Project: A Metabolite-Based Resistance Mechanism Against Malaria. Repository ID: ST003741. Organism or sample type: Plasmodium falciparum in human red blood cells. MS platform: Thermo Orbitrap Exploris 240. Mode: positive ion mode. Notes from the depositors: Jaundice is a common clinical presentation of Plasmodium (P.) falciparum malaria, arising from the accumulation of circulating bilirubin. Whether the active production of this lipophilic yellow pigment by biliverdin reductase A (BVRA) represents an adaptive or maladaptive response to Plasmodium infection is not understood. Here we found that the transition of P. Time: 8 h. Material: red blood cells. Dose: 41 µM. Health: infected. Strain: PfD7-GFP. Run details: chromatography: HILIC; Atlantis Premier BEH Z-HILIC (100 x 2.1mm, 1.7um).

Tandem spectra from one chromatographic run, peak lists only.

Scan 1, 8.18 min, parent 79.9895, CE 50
50.7282	921
63.8665	1000
66.2557	936

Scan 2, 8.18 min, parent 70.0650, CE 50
70.0651	1000

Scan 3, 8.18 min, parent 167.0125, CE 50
42.8933	410
50.3958	400
58.1179	332
79.6489	396
80.2361	381
84.9596	1000
87.2736	427
118.9096	363

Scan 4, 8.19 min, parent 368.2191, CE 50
54.2274	578
61.8787	570
94.5995	567
103.3174	614
108.9020	614
110.0708	1000
216.5352	614
270.7176	787

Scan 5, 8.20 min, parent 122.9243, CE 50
68.0918	238
76.0939	1000
80.0495	776

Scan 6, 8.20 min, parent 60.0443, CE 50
42.0338	22
43.0177	404
60.0443	1000

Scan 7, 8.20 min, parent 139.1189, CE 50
70.0653	445
92.1099	1000
98.0965	551
111.0920	584
121.0391	271
124.0990	386

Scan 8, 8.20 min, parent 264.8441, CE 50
69.2408	706
112.8959	1000

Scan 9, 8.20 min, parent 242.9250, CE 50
62.3411	939
69.5126	908
96.7487	960
111.1052	946
180.3666	830
185.8564	963
225.2225	1000

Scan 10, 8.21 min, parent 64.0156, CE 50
51.0292	1000
57.7402	901

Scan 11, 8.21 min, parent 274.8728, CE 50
78.1097	859
122.9250	949
185.9135	953
258.2707	1000

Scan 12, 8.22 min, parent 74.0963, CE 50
46.0651	111
74.0964	1000

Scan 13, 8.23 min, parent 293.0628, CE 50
50.3143	823
56.4334	1000
194.9939	957
251.6984	929
289.5436	901

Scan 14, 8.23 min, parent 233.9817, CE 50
54.6492	764
95.8017	785
98.1573	765
104.2405	786
123.5466	1000
131.9512	925
140.5920	805
160.7608	782
180.7283	943
215.8097	846

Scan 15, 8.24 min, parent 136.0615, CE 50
89.7346	59
136.0617	1000

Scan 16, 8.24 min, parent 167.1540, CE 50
84.9597	547
167.1546	1000

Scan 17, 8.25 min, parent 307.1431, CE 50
50.0595	335
185.0387	701
259.1235	592
261.1385	1000

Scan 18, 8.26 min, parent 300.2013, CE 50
51.2887	757
59.0997	865
73.3824	780
104.5951	684
131.3750	1000
226.6678	845

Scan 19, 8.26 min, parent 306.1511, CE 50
56.0582	930
99.3346	878
131.9191	995
147.6054	859
260.1442	1000

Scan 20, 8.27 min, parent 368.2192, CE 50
89.1252	786
262.8791	942
350.8012	1000
352.7038	842

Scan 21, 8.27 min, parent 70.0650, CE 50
52.5397	144
70.0650	1000

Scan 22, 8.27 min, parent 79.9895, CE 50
46.0652	744
52.9046	853
64.4364	1000
74.3795	826

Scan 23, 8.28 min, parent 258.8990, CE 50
85.9657	810
87.3527	757
116.4388	883
124.7855	842
167.0725	1000
193.6148	800

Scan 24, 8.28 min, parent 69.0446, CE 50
41.7621	123
60.0134	114
62.1532	140
69.0446	1000

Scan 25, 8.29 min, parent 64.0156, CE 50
42.2701	737
44.8743	693
46.7081	708
46.8544	803
48.6166	720
51.0047	726
53.1768	779
53.7432	787
55.3545	687
60.4888	1000

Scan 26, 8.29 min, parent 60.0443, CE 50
42.0338	18
43.0178	365
51.4656	11
52.0059	11
57.1005	12
60.0443	1000

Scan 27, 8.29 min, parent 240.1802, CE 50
57.0601	862
64.2545	1000
67.6223	872
72.6620	825
83.8265	761
137.2115	891
147.9679	822

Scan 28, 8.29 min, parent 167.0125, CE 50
79.1674	608
84.9597	1000

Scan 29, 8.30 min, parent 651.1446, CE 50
73.6533	977
79.3510	920
84.2009	752
95.4995	863
97.5360	834
100.7824	1000
107.9867	769
511.5262	872
639.5311	789

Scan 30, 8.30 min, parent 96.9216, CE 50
44.6792	864
45.4894	743
53.5393	1000

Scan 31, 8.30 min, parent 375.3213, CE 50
74.5678	897
83.8643	900
87.5914	955
112.7321	897
210.6139	960
284.5754	1000

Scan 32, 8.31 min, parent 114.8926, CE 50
55.0544	183
70.0652	281
72.0808	1000

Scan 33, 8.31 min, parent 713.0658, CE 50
108.1127	813
177.0418	1000
199.8947	585
290.9856	657
469.5220	638

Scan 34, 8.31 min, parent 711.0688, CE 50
75.6421	758
118.4259	773
143.2857	732
146.3206	777
157.6096	825
193.0235	841
228.4249	1000
392.2038	797

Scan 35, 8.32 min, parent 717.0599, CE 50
82.9473	900
84.2286	1000
137.0515	887
204.3302	921
344.5639	930

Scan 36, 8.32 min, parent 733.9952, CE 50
77.1988	830
86.7878	895
94.4696	833
132.3714	936
132.5515	963
233.0759	838
280.4185	1000

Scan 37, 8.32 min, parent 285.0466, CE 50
57.1212	871
74.8308	935
184.9282	923
223.0701	1000
229.3343	882
269.0443	848

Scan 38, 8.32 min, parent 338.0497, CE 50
53.5822	951
61.8160	1000
79.5686	933
96.0223	813
144.0504	776
245.9802	795

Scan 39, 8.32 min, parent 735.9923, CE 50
78.7355	1000
82.9598	868
156.8292	841
213.8676	912

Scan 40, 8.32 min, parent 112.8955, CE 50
44.0493	308
70.0653	1000
96.0809	937

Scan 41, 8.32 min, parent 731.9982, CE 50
98.3126	779
100.9684	910
153.3901	822
154.9677	943
215.6241	870
268.5350	1000
288.4975	946

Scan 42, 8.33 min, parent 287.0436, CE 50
64.1578	775
88.3745	826
94.4012	1000
95.6153	828
114.2777	894
143.2610	821
224.6469	960

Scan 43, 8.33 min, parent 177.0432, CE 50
40.9571	1000
49.9081	783
55.9429	923
78.9654	701

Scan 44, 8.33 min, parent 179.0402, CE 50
41.2546	969
47.3361	825
74.7163	1000
102.2515	959

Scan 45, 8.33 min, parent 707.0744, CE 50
121.5621	798
182.4139	942
212.0196	1000
465.6365	903

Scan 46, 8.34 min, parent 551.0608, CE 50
72.6105	1000
95.3855	949
117.6347	946
121.3518	936
127.0186	928
135.9499	842
514.6792	882

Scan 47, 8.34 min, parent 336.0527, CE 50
50.0775	883
98.9379	894
173.0926	921
317.0969	1000

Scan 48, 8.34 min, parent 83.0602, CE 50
42.0338	1000
83.0605	153

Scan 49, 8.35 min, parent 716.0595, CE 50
105.8226	1000
116.5774	757
148.8051	912
258.3906	914
362.7254	796

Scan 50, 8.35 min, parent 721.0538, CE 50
191.4972	1000
228.5550	993

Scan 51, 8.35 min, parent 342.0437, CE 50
64.6235	833
66.3116	873
67.9016	792
84.6509	1000
95.5309	678
236.2749	735
272.0280	803

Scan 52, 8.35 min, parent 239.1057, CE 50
64.3855	558
89.0597	1000
95.4680	604
183.3957	548

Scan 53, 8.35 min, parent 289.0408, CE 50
54.6976	1000
61.1428	940
91.0393	843
117.6070	842

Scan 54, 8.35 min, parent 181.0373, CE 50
42.4332	864
50.0302	1000
134.4318	983
152.5549	880

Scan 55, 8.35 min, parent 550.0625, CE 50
63.7756	979
101.5377	1000
102.5752	848
145.5694	867
147.1403	874

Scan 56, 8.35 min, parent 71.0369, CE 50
42.5871	780
43.7065	1000
44.9393	856
46.4220	857
49.0118	987
51.5771	945

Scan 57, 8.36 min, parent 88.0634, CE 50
43.0179	454
70.0651	1000
73.0695	409

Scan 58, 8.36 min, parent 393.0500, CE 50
89.3535	1000
91.7125	901
139.9105	867
267.5201	920

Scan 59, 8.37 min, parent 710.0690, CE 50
124.4742	920
174.5881	1000
484.7737	961

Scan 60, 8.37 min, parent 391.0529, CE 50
51.1892	1000
101.3373	884
113.6180	970
122.2809	952
157.2564	937
